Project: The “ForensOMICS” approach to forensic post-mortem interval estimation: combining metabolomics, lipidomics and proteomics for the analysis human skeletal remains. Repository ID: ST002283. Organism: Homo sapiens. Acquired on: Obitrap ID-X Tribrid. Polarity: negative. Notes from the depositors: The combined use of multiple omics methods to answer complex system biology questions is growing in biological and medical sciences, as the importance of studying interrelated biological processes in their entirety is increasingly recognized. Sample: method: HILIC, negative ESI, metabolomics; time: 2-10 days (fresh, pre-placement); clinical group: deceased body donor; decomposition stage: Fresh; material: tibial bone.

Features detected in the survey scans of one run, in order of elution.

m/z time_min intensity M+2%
443.224 1.66 5.9e5 -
655.054 1.66 4.4e5 -
593.027 1.66 4.3e5 -
441.158 1.66 4.2e5 -
407.167 1.66 3.2e5 -
745.238 1.66 3.2e5 -
444.970 1.66 2.9e5 -
605.057 1.66 2.6e5 -
467.224 1.66 2.2e5 -
543.031 1.66 2.2e5 -
365.208 1.66 2.1e5 -
598.015 1.66 2.0e5 -
377.231 1.66 1.8e5 -
385.132 1.66 1.8e5 -
399.148 1.66 1.8e5 -
353.231 1.67 3.9e5 -
548.018 1.67 3.7e5 -
368.081 1.68 3.1e5 -
369.226 1.68 1.7e5 -
462.961 1.69 1.3e6 -
596.950 1.69 3.8e5 -
418.971 1.69 2.6e5 -
512.958 1.70 2.9e5 -
534.982 1.71 3.8e5 -
476.977 1.71 2.1e5 -
666.057 1.72 2.4e6 13
355.228 1.73 1.8e5 -
371.278 1.76 2.1e5 -
421.278 1.77 2.9e5 -
736.135 1.80 3.1e5 -
452.921 1.81 6.1e5 -
520.908 1.81 4.5e5 -
588.895 1.81 3.2e5 -
421.224 1.81 2.6e5 12
740.843 1.81 2.2e5 -
536.882 1.82 8.3e5 11
384.933 1.82 7.6e5 4
604.869 1.82 5.3e5 11
365.138 1.82 3.6e5 -
447.141 1.82 3.5e5 -
717.365 1.82 2.8e5 -
531.102 1.82 1.8e5 -
468.894 1.83 9.8e5 8
379.154 1.83 9.4e5 4
400.907 1.83 8.6e5 7
688.830 1.83 3.8e5 -
513.017 1.83 3.3e5 -
395.128 1.83 2.4e5 -
515.129 1.83 2.0e5 -
379.208 1.83 1.9e5 -
649.378 1.84 1.5e6 10
484.868 1.84 7.3e5 18
552.856 1.84 6.9e5 20
620.843 1.84 5.4e5 17
416.881 1.84 5.3e5 13
489.274 1.84 3.6e5 -
672.856 1.84 3.4e5 -
500.842 1.84 2.8e5 -
463.115 1.84 2.0e5 -
515.289 1.85 5.7e5 -
568.829 1.85 3.4e5 -
704.804 1.85 3.3e5 23
363.213 1.85 2.6e5 -
756.817 1.85 2.4e5 -
772.791 1.85 2.2e5 29
432.855 1.85 1.8e5 -
636.817 1.86 3.5e5 26
541.305 1.88 4.1e5 -
503.289 1.88 2.8e5 -
517.305 1.91 1.1e7 7
393.170 1.91 6.3e5 -
503.320 1.91 5.8e5 6
776.461 1.91 4.5e5 15
562.290 1.91 2.8e5 -
570.377 1.91 2.4e5 -
409.143 1.91 2.2e5 -
461.157 1.91 2.0e5 -
675.393 1.91 1.7e5 -
554.382 1.91 5.4e5 -
578.382 1.91 2.7e5 -
372.141 1.91 2.0e5 -
499.294 1.93 2.3e5 -
501.310 1.94 2.7e6 -
543.320 1.94 2.2e6 -
677.409 1.94 6.4e5 11
568.344 1.94 5.7e5 -
538.388 1.94 3.2e5 -
584.339 1.94 2.8e5 -
534.360 1.94 2.4e5 -
562.388 1.94 2.2e5 -
536.339 1.94 2.1e5 -
485.315 1.95 8.3e5 8
527.326 1.96 6.5e5 -
531.320 1.96 5.2e5 9
582.360 1.97 4.7e5 8
548.375 1.97 2.7e5 8
569.337 1.97 2.2e5 -
598.355 1.97 1.6e5 -
557.336 1.97 1.6e5 -
489.275 1.98 1.4e6 5
732.437 1.98 3.6e5 15
431.263 1.98 2.5e5 -
356.146 1.98 1.7e5 -
545.336 1.99 1.1e6 7
529.340 1.99 3.9e5 -
407.185 1.99 3.5e5 -
571.351 2.01 3.9e5 -
365.216 2.01 2.5e5 -
415.268 2.02 2.9e5 -
559.350 2.03 2.2e5 -
553.341 2.04 3.2e5 -
531.351 2.05 1.7e5 -
573.367 2.06 2.4e6 8
473.280 2.07 6.4e5 7
615.009 2.07 4.8e5 -
555.357 2.08 7.3e5 -
744.473 2.08 3.5e5 9
537.346 2.08 2.0e5 -
557.372 2.09 1.4e6 8
599.382 2.09 4.4e5 9
541.377 2.10 7.6e5 10
539.362 2.10 6.0e5 -
430.167 2.10 3.9e5 -
384.177 2.11 2.8e5 -
489.275 2.12 1.1e6 -
760.468 2.12 3.8e5 10
583.388 2.12 3.0e5 13
681.001 2.17 3.0e5 -
456.182 2.18 2.0e5 11
588.328 2.18 1.8e5 -
359.196 2.18 1.7e5 -
538.313 2.19 3.8e5 6
419.048 2.19 1.7e5 -
564.328 2.23 1.2e6 6
599.318 2.28 5.6e5 8
508.302 2.31 1.7e5 -
524.297 2.34 6.3e5 6
523.362 2.37 1.8e5 -
669.456 2.39 1.1e6 11
653.403 2.39 1.6e5 -
447.062 2.40 1.9e5 28
540.328 2.41 1.8e7 6
608.315 2.41 1.2e6 7
676.302 2.41 4.8e5 -
701.424 2.41 4.7e5 10
695.471 2.41 3.8e5 -
1035.658 2.41 2.6e5 21
655.418 2.41 2.4e5 17
744.290 2.41 2.2e5 8
480.307 2.42 1.9e5 -
452.276 2.45 5.7e5 5
566.343 2.46 7.2e6 6
634.331 2.46 4.9e5 7
488.282 2.46 1.9e5 -
635.505 2.47 3.5e5 18
749.591 2.47 2.3e5 22
702.318 2.47 2.0e5 -
478.292 2.50 6.4e5 4
592.359 2.51 1.8e5 -
479.335 2.54 1.7e5 -
524.333 2.55 5.5e5 -
416.372 2.56 5.9e6 4
405.266 2.56 2.0e5 -
379.156 2.57 2.5e5 -
611.505 2.57 1.6e5 -
499.362 2.58 7.4e5 7
554.344 2.58 3.9e5 9
725.481 2.58 2.9e5 -
581.138 2.60 4.0e5 36
436.281 2.61 1.1e6 6
463.341 2.61 2.4e5 -
526.349 2.62 1.5e6 5
525.377 2.62 9.3e5 6
552.365 2.66 1.6e6 7
462.297 2.67 3.5e5 -
641.460 2.69 2.3e5 14
697.486 2.73 2.7e5 -
368.081 2.78 2.9e5 -
1091.720 2.79 1.7e5 24
639.445 2.79 1.7e5 -
568.359 2.80 1.4e7 6
636.347 2.80 1.1e6 -
419.318 2.80 4.0e5 -
587.505 2.80 1.8e5 -
379.267 2.81 6.8e5 4
704.334 2.81 5.0e5 8
616.350 2.81 4.1e5 19
465.302 2.81 3.6e5 -
772.321 2.81 2.9e5 12
491.357 2.82 4.5e6 9
449.310 2.82 2.3e6 6
355.156 2.82 1.4e6 3
594.375 2.82 3.7e5 7
658.397 2.83 6.3e5 22
403.286 2.83 2.1e5 -
811.590 2.84 3.7e5 -
544.311 2.84 2.5e5 19
367.242 2.85 6.6e5 37
727.497 2.85 2.9e5 -
548.295 2.85 2.5e5 -
